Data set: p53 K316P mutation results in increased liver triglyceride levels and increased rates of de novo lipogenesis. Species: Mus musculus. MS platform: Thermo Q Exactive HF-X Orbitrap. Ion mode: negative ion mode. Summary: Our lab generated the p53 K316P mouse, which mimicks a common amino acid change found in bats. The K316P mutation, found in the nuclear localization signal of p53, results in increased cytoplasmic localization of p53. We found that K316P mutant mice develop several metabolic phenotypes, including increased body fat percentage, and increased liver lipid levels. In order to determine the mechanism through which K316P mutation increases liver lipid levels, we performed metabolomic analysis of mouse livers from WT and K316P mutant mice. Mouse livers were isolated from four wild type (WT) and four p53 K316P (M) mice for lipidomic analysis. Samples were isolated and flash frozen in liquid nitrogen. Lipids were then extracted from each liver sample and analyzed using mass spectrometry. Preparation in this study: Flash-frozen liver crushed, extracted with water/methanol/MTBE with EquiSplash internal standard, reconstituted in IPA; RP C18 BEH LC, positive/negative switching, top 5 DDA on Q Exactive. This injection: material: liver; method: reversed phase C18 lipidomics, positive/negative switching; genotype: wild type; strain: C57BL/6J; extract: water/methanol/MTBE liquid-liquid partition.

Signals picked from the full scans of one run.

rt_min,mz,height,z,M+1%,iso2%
2.19,531.0076,9.3e4,-,-,-
2.19,395.0133,7.7e4,-,-,-
2.19,523.0024,7.7e4,-,-,-
2.19,386.9891,6.1e4,-,-,-
2.22,562.3160,4.1e5,-,-,-
2.22,1665.9554,2.1e5,-,-,-
2.22,471.3331,1.0e5,-,-,-
2.22,864.5442,1.0e5,-,-,-
2.24,312.2549,1.3e5,-,-,-
2.24,1765.9472,1.2e5,-,-,-
2.24,487.0201,1.1e5,-,-,-
2.26,653.3030,2.4e5,1,45,-
2.26,378.2421,1.2e5,-,-,-
2.26,264.9908,1.2e5,-,-,-
2.29,327.2333,2.6e5,-,-,-
2.29,218.7616,1.7e5,-,-,-
2.29,656.3196,1.4e5,-,-,-
2.31,391.0012,1.1e5,-,-,-
2.31,1265.9821,1.1e5,-,-,-
2.31,248.9957,1.1e5,-,-,-
2.31,365.0037,8.7e4,-,-,-
2.31,473.0047,8.3e4,-,-,-
2.31,468.9918,8.1e4,-,-,-
2.33,862.6010,3.6e5,-,-,-
2.35,413.0042,1.1e5,-,-,-
2.35,526.2855,1.1e5,-,-,-
2.35,327.1802,8.7e4,-,-,-
2.37,298.9935,1.2e5,-,-,-
2.37,1799.1145,9.8e4,-,-,-
2.37,376.9856,8.6e4,-,-,-
2.37,411.0064,7.7e4,-,-,-
2.39,326.1881,3.7e5,-,-,-
2.39,485.3490,1.5e5,-,-,-
2.39,363.0063,1.1e5,-,-,-
2.39,284.0203,9.8e4,-,-,-
2.39,452.9982,9.7e4,-,-,-
2.39,296.9971,9.3e4,-,-,-
2.42,863.5981,1.2e5,-,-,-
2.42,505.0112,9.8e4,-,-,-
2.44,297.2437,3.5e5,-,-,-
